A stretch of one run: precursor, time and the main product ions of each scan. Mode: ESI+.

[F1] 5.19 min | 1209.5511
1209.550 100
155.070 6
473.200 4
689.303 2
543.243 2
156.075 1
173.081 1
217.109 1
759.341 1
905.409 1

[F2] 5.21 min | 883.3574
883.357 100
155.070 32
217.107 15
173.081 13
433.207 7
219.076 6
111.044 5
389.180 4
261.133 3
735.289 2

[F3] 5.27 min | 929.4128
155.070 100
219.076 42
217.107 37
173.081 29
111.044 17
433.207 16
156.074 9
261.133 8
83.050 7
649.306 7

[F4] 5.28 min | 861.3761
155.070 100
219.076 44
217.107 42
149.071 41
259.107 39
173.081 34
193.097 31
365.170 28
111.044 23
433.207 20

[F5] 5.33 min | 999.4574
155.070 100
173.081 41
111.044 40
259.107 38
217.107 33
401.180 27
193.097 21
129.055 17
365.171 16
185.081 14

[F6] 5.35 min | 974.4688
155.070 100
219.076 46
217.107 42
173.081 29
433.207 25
111.044 18
649.306 13
261.133 10
281.113 9
156.074 8

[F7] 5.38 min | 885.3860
155.070 100
219.076 48
217.107 37
173.081 33
111.044 17
389.180 13
433.207 13
261.133 10
156.074 8
325.139 7

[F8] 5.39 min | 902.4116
155.070 100
217.107 40
219.076 40
173.081 34
433.207 18
111.044 17
389.180 13
261.133 11
605.281 8
435.175 7

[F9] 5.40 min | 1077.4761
155.070 100
219.076 34
217.107 33
259.107 33
149.071 31
173.081 27
193.097 26
111.044 22
365.170 17
433.206 10

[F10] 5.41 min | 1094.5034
155.070 100
219.076 37
217.107 35
259.107 33
149.071 29
193.097 26
173.081 26
365.170 21
111.044 20
433.207 14

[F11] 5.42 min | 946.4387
155.070 100
219.076 48
217.107 40
173.081 28
433.206 22
111.044 19
649.306 10
261.133 9
281.113 9
156.074 8

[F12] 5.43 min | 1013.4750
155.070 100
259.108 42
173.081 22
111.044 21
217.107 19
193.097 15
303.134 15
231.113 13
361.117 11
149.071 9

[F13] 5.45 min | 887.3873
887.388 100
155.070 1

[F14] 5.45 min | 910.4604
155.070 100
217.107 26
173.081 24
865.405 22
111.044 15
433.207 9
156.074 8
389.180 6
83.050 6
866.409 5

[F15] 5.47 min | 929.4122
155.070 100
219.076 42
217.107 38
173.081 29
111.044 18
433.207 17
156.074 10
261.133 8
649.306 7
281.113 7

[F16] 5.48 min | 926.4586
155.070 100
173.081 24
217.107 24
111.044 14
156.074 10
865.406 7
433.206 7
909.432 6
83.050 6
389.180 5

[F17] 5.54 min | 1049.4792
155.070 100
111.044 37
173.081 36
217.107 29
129.055 13
433.207 9
83.050 9
156.074 9
229.107 9
1049.481 8

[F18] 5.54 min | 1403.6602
155.070 100
217.107 27
173.081 25
111.044 15
433.207 11
261.133 8
83.050 7
156.074 7
649.306 5
129.055 5

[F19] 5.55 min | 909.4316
155.070 100
173.081 25
217.107 24
111.044 16
156.074 8
433.207 8
83.050 7
389.180 6
261.133 6
865.405 5

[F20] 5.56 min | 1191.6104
155.070 100
217.107 24
123.081 24
173.081 23
865.405 20
111.044 14
149.071 11
271.144 11
866.409 9
156.074 8

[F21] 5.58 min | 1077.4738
155.070 100
219.076 32
217.107 30
259.107 29
149.071 27
193.097 25
173.081 24
365.170 21
111.044 20
433.206 10

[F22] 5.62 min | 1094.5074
155.070 100
259.108 35
219.076 34
217.107 33
149.071 30
173.081 26
193.097 25
111.044 22
365.170 19
433.207 12

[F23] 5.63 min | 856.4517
155.070 100
129.091 63
217.107 43
433.207 35
173.081 24
111.044 14
649.306 12
345.190 11
156.074 9
434.210 8

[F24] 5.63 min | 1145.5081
155.070 100
219.076 34
217.107 29
173.081 25
111.044 18
433.207 11
156.074 7
83.050 7
261.133 6
129.055 5

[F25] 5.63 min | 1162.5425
155.070 100
219.076 36
217.107 31
173.081 26
111.044 17
433.206 13
156.074 8
261.133 7
83.050 6
389.180 5

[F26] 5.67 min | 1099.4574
1099.457 100
155.070 29
217.107 9
173.081 9
219.077 7
111.045 6
389.185 3
433.212 2
261.137 2
156.075 2

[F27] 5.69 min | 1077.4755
155.070 100
259.108 37
219.076 37
217.107 36
149.071 31
173.081 28
193.097 25
111.044 22
365.171 19
433.206 14

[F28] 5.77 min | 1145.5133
155.070 100
219.076 37
217.107 29
173.081 26
111.044 19
433.206 10
156.073 8
83.050 7
261.133 6
325.139 5

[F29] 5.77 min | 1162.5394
155.070 100
219.076 40
217.107 32
173.081 28
111.044 18
433.206 14
156.073 8
261.133 8
649.306 7
83.050 6

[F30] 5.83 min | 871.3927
871.393 100
155.070 41
173.081 15
217.107 12
111.044 10
149.071 7
103.076 6
433.206 6
156.074 4
219.076 4

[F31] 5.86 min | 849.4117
155.070 100
173.081 44
217.107 29
111.044 23
389.180 10
129.055 10
156.074 8
433.207 8
83.050 8
849.415 6

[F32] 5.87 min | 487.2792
123.081 100
411.228 43
193.061 42
315.134 25
155.070 17
412.231 15
175.050 13
103.076 9
124.084 9
297.123 9

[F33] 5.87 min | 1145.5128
155.070 100
219.076 35
217.107 31
173.081 26
111.044 16
433.207 13
156.074 9
261.133 7
649.306 7
83.050 6

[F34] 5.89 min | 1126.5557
155.070 100
173.081 23
217.107 22
111.044 14
156.074 9
83.050 6
433.206 6
389.180 5
129.055 5
261.133 5

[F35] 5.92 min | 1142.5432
155.070 100
173.081 26
217.107 24
111.044 14
156.074 7
433.207 7
83.050 6
261.133 5
389.181 5
129.055 5

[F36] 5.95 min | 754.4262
155.070 100
103.076 98
217.107 33
195.050 29
173.081 28
147.102 28
111.044 20
225.043 13
433.206 13
149.071 13

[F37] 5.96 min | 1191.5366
1191.538 100
155.072 24
173.082 7
217.109 6
103.077 4
631.799 4
449.415 3
337.077 3
196.959 3

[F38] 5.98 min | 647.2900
155.070 100
217.107 29
173.081 25
111.044 16
103.076 15
156.074 11
83.050 7
129.055 5
127.075 4
389.180 4

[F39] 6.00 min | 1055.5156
155.070 100
217.107 30
173.081 27
129.091 21
111.044 14
433.207 13
156.074 11
83.050 6
389.180 6
261.133 4

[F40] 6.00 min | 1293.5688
155.070 100
259.108 34
217.107 33
219.076 30
173.081 28
149.071 27
193.097 23
111.044 20
365.170 17
433.207 10

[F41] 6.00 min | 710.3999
103.076 100
147.102 26
155.070 18
195.050 14
147.047 11
237.079 9
225.043 8
89.060 8
217.107 6
173.081 6

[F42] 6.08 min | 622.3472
103.076 100
147.101 26
155.070 22
237.079 15
147.047 13
217.107 9
173.081 8
195.050 7
89.060 7
255.090 6

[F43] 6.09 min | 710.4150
103.076 100
397.212 61
147.102 37
89.060 37
341.217 34
155.070 30
133.086 29
398.215 17
219.076 16
217.107 11

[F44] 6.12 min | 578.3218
103.076 100
147.102 21
237.079 17
255.090 8
155.070 7
147.047 6
89.060 6
281.105 6
104.080 5
285.010 5

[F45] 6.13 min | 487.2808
123.081 100
193.061 55
411.228 36
315.134 31
297.123 16
412.231 12
175.050 11
124.084 8
194.064 6
316.137 5

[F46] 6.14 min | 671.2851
671.283 100
155.070 12
103.076 4
200.237 4
111.044 3
173.081 3
217.107 3
493.216 2
319.172 1
208.102 1

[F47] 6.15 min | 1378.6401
155.070 100
219.076 34
217.107 28
173.081 25
111.044 17
433.206 11
83.050 7
156.074 7
261.133 6
649.307 5

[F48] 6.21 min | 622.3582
155.070 100
129.091 81
103.076 61
253.164 41
561.291 33
397.212 28
89.060 25
133.086 18
147.101 18
217.107 18

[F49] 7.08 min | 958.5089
103.076 100
297.046 98
298.046 25
285.009 25
283.030 21
147.102 21
155.070 20
89.060 9
147.047 7
301.041 7

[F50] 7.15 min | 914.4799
297.046 100
103.076 99
298.046 28
155.070 26
283.030 22
285.009 22
147.101 20
89.060 10
173.081 8
217.107 7

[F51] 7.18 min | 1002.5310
103.076 100
297.046 99
298.046 27
285.009 27
283.030 24
147.101 21
155.070 17
89.060 9
268.978 7
299.043 7

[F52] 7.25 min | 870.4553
297.046 100
103.076 85
298.046 28
285.009 22
283.030 21
147.101 17
155.070 16
89.060 11
299.043 8
133.086 6

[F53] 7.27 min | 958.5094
297.046 100
103.076 95
155.070 32
285.009 25
298.046 25
283.030 21
147.102 19
173.081 10
89.060 9
217.107 8

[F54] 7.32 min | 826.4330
297.046 100
103.076 93
298.046 26
283.030 20
147.102 18
155.070 18
285.009 17
89.060 12
299.042 8
133.086 6

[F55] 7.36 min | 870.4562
297.046 100
103.076 94
155.070 79
298.046 26
217.107 22
173.081 22
147.101 21
283.030 19
111.044 18
285.009 18

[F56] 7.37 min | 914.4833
103.076 100
297.046 87
298.046 22
147.101 21
285.009 18
155.070 16
283.030 16
89.060 12
147.047 7
133.086 7

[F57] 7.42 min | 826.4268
103.076 100
297.046 95
298.046 25
147.102 21
283.030 19
155.070 16
285.010 16
89.060 11
299.042 8
147.047 7

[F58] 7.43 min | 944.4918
299.061 100
103.076 38
155.070 29
300.062 26
89.060 11
147.101 11
301.059 9
173.081 7
133.086 7
217.107 7

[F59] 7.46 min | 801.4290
801.427 100
103.076 25
147.102 6
155.070 6
281.247 4
133.086 3
173.083 2
217.111 2
147.049 2
104.080 2

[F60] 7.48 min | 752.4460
103.076 100
239.095 32
147.101 27
89.060 11
147.047 10
133.086 7
240.095 7
221.084 6
752.445 6
104.079 5

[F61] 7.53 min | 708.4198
103.076 100
239.095 27
147.101 25
89.060 11
147.047 11
708.419 7
240.095 6
133.086 6
221.084 5
104.079 5

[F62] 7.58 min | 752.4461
103.076 100
239.095 28
147.101 27
89.060 13
147.047 10
299.061 10
133.086 7
240.095 6
752.447 6
221.084 6

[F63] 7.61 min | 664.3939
103.076 100
239.095 27
147.101 25
147.047 12
664.394 8
89.060 8
207.087 6
251.113 6
240.095 6
104.079 5

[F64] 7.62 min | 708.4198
103.076 100
239.095 26
147.101 25
147.047 10
89.060 10
708.421 7
240.095 6
133.086 6
207.087 5
104.079 5

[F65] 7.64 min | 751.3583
299.061 100
103.076 67
300.062 27
147.101 17
89.060 17
239.095 16
133.086 10
301.060 10
281.050 7
283.030 6

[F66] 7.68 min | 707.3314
299.061 100
103.076 62
300.062 28
239.095 17
147.101 14
89.060 14
301.059 9
133.086 7
283.029 6
281.050 6

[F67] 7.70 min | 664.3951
103.076 100
147.101 25
239.095 24
147.047 12
299.062 10
89.060 10
300.062 9
664.394 7
207.087 6
133.086 6

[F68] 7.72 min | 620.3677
103.076 100
147.102 29
239.095 23
147.047 11
207.087 10
251.113 9
89.060 7
620.367 7
181.071 5
104.079 5

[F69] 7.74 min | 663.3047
299.061 100
103.076 64
300.062 29
239.095 21
147.101 14
89.060 14
301.059 11
133.086 8
281.050 7
283.029 7

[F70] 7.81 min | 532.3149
103.076 100
147.102 31
207.087 20
239.095 15
181.071 11
251.113 7
104.079 5
89.060 5

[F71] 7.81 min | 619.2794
299.061 100
103.076 57
300.062 30
239.095 22
89.060 14
147.101 12
301.059 10
283.029 8
133.086 7
147.047 7

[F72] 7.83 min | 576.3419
103.076 100
147.102 24
239.095 20
309.278 15
89.060 14
207.087 12
251.113 9
133.086 8
181.071 8
299.062 7

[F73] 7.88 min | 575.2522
299.061 100
103.076 64
300.062 32
239.095 22
89.060 16
147.101 14
309.278 13
301.060 11
133.086 9
91.058 8

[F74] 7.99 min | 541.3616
541.361 100
103.076 8
89.060 2
147.102 1
453.307 1
155.070 1
133.086 1
427.293 1
91.058 1
129.053 1

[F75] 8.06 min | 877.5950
877.585 100
103.076 50
147.102 10
89.060 6
155.070 4
147.047 3
133.086 3
95.016 3
104.079 3
87.044 2

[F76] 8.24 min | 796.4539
103.076 100
147.102 25
200.237 19
89.060 13
307.263 8
409.319 8
225.043 7
133.086 7
201.241 4
181.071 4

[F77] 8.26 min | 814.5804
103.076 100
457.342 48
89.060 40
133.086 36
147.102 36
385.243 25
458.345 16
177.112 12
413.315 6
149.071 6

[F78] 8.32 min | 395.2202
331.178 100
189.006 90
174.990 86
349.188 77
173.011 64
177.008 52
116.972 36
158.995 34
203.021 31
367.199 30

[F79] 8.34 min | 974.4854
355.070 100
103.076 91
285.009 48
91.058 46
356.070 30
147.101 25
89.060 20
373.080 14
133.086 12
286.010 11

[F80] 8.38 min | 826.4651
103.076 100
225.043 34
147.102 26
89.060 11
147.047 10
226.043 6
91.058 6
227.022 5
237.079 5
133.086 5

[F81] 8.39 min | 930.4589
355.070 100
103.076 79
91.058 50
285.010 50
356.070 33
147.102 21
89.060 18
373.080 15
286.010 12
357.068 11

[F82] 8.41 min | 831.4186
831.420 100
103.076 68
147.102 15
89.060 7
147.047 4
104.079 4
95.016 4
133.086 3
225.043 3
87.045 3

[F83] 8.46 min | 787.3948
787.394 100
103.076 30
147.102 7
89.060 4
147.047 2
133.086 2
104.079 2
95.016 2
184.074 2
91.058 1

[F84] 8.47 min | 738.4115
103.076 100
225.043 26
147.102 23
147.047 11
89.060 8
237.079 8
738.411 5
91.058 5
104.079 5
226.043 5

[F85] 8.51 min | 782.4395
103.076 100
225.043 28
147.101 26
147.047 11
89.060 9
91.058 7
237.079 6
226.043 5
133.086 5
782.438 5

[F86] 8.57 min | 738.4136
103.076 100
147.101 27
225.043 24
147.047 12
237.079 7
89.060 7
91.058 6
738.413 5
104.079 5
191.073 5

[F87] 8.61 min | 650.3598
103.076 100
147.101 24
225.043 20
237.079 13
207.087 7
255.090 5
104.079 5
89.060 5
281.105 4
181.071 4

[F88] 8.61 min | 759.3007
103.076 100
184.073 25
147.101 19
89.060 14
91.058 10
95.016 9
147.047 8
133.086 8
104.080 6
418.994 6

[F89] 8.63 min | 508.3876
508.387 100
435.298 15
103.076 15
436.301 7
89.060 3
147.101 3
225.043 2
95.017 2
147.049 2
133.088 2

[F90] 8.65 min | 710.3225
355.069 100
309.278 94
103.076 62
91.058 49
285.009 49
356.070 39
310.282 20
147.101 17
373.080 17
357.068 13

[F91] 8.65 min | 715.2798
715.282 100
103.076 32
147.101 6
89.060 5
95.016 4
147.047 3
91.058 3
133.086 3
359.072 2
309.278 2

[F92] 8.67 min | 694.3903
103.076 100
225.043 35
147.101 24
309.279 23
91.058 15
89.060 10
147.047 10
310.282 8
237.079 8
356.070 7

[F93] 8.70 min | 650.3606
103.076 100
147.102 23
225.043 20
237.079 12
309.279 11
91.058 9
89.060 7
207.087 5
104.079 5
255.090 5

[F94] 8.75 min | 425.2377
103.076 100
181.074 25
147.102 17
207.087 12
167.056 8
89.061 7
163.063 6
226.220 6
104.080 5
147.049 4

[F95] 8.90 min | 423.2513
359.209 100
189.006 98
174.990 86
377.220 73
173.011 58
177.008 49
203.021 37
116.972 36
341.198 33
361.204 31

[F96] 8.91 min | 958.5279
103.076 100
147.101 21
299.061 11
89.060 5
270.315 5
104.079 5
147.047 5
95.016 4
225.043 4
237.079 4

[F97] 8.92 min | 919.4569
103.076 100
919.455 56
270.315 22
147.102 21
89.060 11
271.319 8
147.047 7
95.016 7
104.079 6
133.086 6

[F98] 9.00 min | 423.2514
359.209 100
189.006 78
377.220 68
174.990 64
173.011 44
177.008 42
341.198 38
203.021 34
361.205 34
360.213 29

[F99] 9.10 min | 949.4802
103.076 100
147.101 18
270.315 15
89.060 11
133.086 7
147.047 7
95.016 6
91.058 6
104.079 5
87.045 4

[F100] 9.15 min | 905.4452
905.440 100
103.076 79
147.102 16
89.060 11
270.315 6
95.016 6
147.047 5
133.086 5
104.079 5
225.043 4

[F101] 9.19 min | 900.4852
103.076 100
147.101 26
299.061 19
167.055 16
89.060 11
147.047 9
133.086 7
225.043 5
104.079 5
149.045 5

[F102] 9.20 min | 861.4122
861.414 100
103.076 62
147.102 12
89.060 8
95.016 5
104.079 5
147.047 5
133.086 4
225.043 3
87.045 3

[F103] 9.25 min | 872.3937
103.076 100
359.028 87
429.088 42
91.058 34
360.028 24
147.101 23
430.089 19
167.055 18
89.060 15
133.086 9

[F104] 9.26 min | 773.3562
773.360 100
103.076 46
147.101 10
89.060 6
147.047 4
95.016 4
104.079 3
133.086 3
91.058 2
491.283 2

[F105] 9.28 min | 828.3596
359.028 100
103.076 97
429.089 58
91.058 41
360.028 32
147.101 25
430.089 23
167.055 23
89.060 14
361.026 12

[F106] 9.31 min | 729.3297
729.334 100
103.076 27
147.101 6
89.060 4
147.047 3
133.086 3
95.016 3
309.279 2
104.079 2
225.043 2

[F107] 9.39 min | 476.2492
433.207 100
155.070 87
200.237 50
434.210 23
173.083 17
389.182 15
217.110 14
111.046 10
201.244 10
156.075 5

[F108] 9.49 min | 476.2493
155.070 100
433.207 92
200.237 65
434.211 26
173.083 21
217.107 19
201.244 14
389.188 12
111.045 11
156.076 8

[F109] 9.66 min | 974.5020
103.076 100
147.102 25
239.095 18
299.062 10
89.060 10
147.047 9
167.055 8
133.086 6
91.058 6
104.079 5

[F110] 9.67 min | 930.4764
103.076 100
147.101 22
239.095 17
299.061 11
147.047 10
89.060 8
167.055 8
91.058 5
95.016 5
104.079 5

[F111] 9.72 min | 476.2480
155.070 100
433.206 93
200.237 81
98.985 53
173.081 24
434.209 24
201.241 21
217.110 21
389.187 13
111.046 9

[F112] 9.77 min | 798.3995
103.076 100
147.102 23
239.095 10
299.061 9
237.079 7
167.055 6
225.043 5
89.060 5
91.058 4
104.080 4

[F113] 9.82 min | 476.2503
155.070 100
200.237 90
433.206 82
217.106 20
173.083 19
434.210 19
201.241 18
389.181 14
156.076 10
98.986 10

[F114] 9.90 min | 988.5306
103.076 100
147.102 21
89.060 12
95.016 9
147.047 8
133.086 8
225.046 7
270.316 6
91.058 6
104.079 5

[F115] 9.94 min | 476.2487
200.237 100
155.070 81
433.207 58
201.241 23
173.081 19
217.107 18
434.209 17
389.189 10
111.045 6
156.075 5

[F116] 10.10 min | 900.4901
103.076 100
147.102 21
89.060 12
95.016 7
147.047 7
133.088 7
91.058 6
225.043 6
299.061 5
104.079 5

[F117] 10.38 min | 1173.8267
1173.820 100
103.076 51
147.104 11
89.060 5
133.088 4
255.236 4
269.251 4
147.049 4
225.046 3
104.080 3

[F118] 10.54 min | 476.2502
200.237 100
155.070 89
433.206 62
201.241 23
173.081 19
434.218 15
217.107 14
111.046 11
389.187 11
156.076 9

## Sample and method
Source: Homo sapiens
Mass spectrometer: Q Exactive
Study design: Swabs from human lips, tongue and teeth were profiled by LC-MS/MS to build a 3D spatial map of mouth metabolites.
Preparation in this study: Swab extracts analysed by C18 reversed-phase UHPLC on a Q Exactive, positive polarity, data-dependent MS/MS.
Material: mouth swab
Method: C18 RP-UHPLC, Q Exactive, positive mode
Data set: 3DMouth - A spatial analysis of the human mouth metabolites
